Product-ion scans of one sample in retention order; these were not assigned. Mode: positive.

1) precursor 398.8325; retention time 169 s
m_z = 90.9772 ab = 100.00, m_z = 305.2180 ab = 12.42, m_z = 305.2531 ab = 10.18

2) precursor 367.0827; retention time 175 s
m_z = 227.9825 ab = 13.77, m_z = 282.0291 ab = 25.88, m_z = 283.0003 ab = 14.61, m_z = 286.0245 ab = 10.50, m_z = 298.0624 ab = 10.95, m_z = 305.2184 ab = 11.68, m_z = 312.0400 ab = 19.18, m_z = 326.0561 ab = 65.87, m_z = 343.8792 ab = 14.53, m_z = 344.0665 ab = 100.00

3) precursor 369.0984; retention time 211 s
m_z = 90.9771 ab = 8.29, m_z = 210.0087 ab = 11.32, m_z = 226.0035 ab = 9.91, m_z = 228.0190 ab = 5.46, m_z = 253.9983 ab = 100.00, m_z = 272.0091 ab = 11.79, m_z = 328.0717 ab = 8.58, m_z = 346.0817 ab = 4.79

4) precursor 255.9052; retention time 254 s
m_z = 90.9772 ab = 100.00, m_z = 214.9229 ab = 11.67, m_z = 215.9201 ab = 4.27, m_z = 224.1642 ab = 26.27

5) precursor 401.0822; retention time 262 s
m_z = 80.9486 ab = 7.28, m_z = 130.0652 ab = 15.20, m_z = 131.0733 ab = 11.87, m_z = 218.9982 ab = 7.06, m_z = 255.0188 ab = 13.81, m_z = 287.1242 ab = 7.51, m_z = 316.0656 ab = 100.00, m_z = 332.0604 ab = 10.94, m_z = 360.0543 ab = 8.45, m_z = 378.0656 ab = 8.77

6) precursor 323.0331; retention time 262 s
m_z = 80.9483 ab = 11.91, m_z = 90.9771 ab = 50.59, m_z = 130.0650 ab = 40.21, m_z = 214.1225 ab = 21.70, m_z = 282.0052 ab = 60.99, m_z = 300.0156 ab = 100.00, m_z = 305.1821 ab = 11.96, m_z = 305.2136 ab = 10.47, m_z = 318.0236 ab = 8.65, m_z = 323.0315 ab = 9.23

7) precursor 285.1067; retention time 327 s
m_z = 80.9483 ab = 16.41, m_z = 90.9769 ab = 13.60, m_z = 140.0787 ab = 6.39, m_z = 185.0805 ab = 8.49, m_z = 186.0843 ab = 10.58, m_z = 240.2317 ab = 24.02, m_z = 241.1176 ab = 100.00, m_z = 242.1465 ab = 19.76, m_z = 267.1852 ab = 13.51, m_z = 285.1074 ab = 94.87

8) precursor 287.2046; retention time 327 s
m_z = 139.0753 ab = 6.84, m_z = 140.0786 ab = 6.98, m_z = 167.0701 ab = 8.59, m_z = 168.0735 ab = 12.03, m_z = 185.0807 ab = 28.76, m_z = 186.0841 ab = 42.33, m_z = 241.1433 ab = 18.52, m_z = 242.1466 ab = 100.00

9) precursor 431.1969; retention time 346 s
m_z = 90.9773 ab = 5.61, m_z = 188.1070 ab = 17.22, m_z = 199.0964 ab = 17.22, m_z = 204.1017 ab = 4.07, m_z = 214.0871 ab = 4.75, m_z = 305.1835 ab = 9.66, m_z = 305.2173 ab = 6.64, m_z = 363.1348 ab = 6.48, m_z = 413.1848 ab = 16.80, m_z = 431.1967 ab = 100.00

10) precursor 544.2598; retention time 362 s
m_z = 390.1672 ab = 9.31, m_z = 396.1749 ab = 5.14, m_z = 406.1600 ab = 9.52, m_z = 408.1746 ab = 37.65, m_z = 424.1705 ab = 12.23, m_z = 426.1851 ab = 100.00, m_z = 440.1655 ab = 11.98, m_z = 444.1961 ab = 27.71, m_z = 462.2054 ab = 27.49, m_z = 476.1852 ab = 6.42

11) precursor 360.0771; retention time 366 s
m_z = 163.0760 ab = 12.12, m_z = 242.0268 ab = 14.45, m_z = 257.0500 ab = 11.93, m_z = 258.0218 ab = 9.09, m_z = 260.0359 ab = 11.22, m_z = 286.0166 ab = 14.21, m_z = 301.0397 ab = 14.14, m_z = 319.0506 ab = 100.00, m_z = 337.0602 ab = 78.76, m_z = 360.0766 ab = 16.91

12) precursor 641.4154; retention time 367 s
m_z = 216.1017 ab = 13.40, m_z = 245.1535 ab = 4.20, m_z = 305.1891 ab = 4.09, m_z = 305.2173 ab = 4.13, m_z = 355.2630 ab = 100.00, m_z = 373.2735 ab = 52.54, m_z = 426.3175 ab = 7.28

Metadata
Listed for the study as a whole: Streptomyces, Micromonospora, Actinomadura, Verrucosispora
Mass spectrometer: Q Exactive
Material: bacterial culture crude extract
Medium: medium A1
Strain: PTE-072
Method: Q Exactive, C18, positive mode
Extract: ethyl acetate
Time: 7 days
Title: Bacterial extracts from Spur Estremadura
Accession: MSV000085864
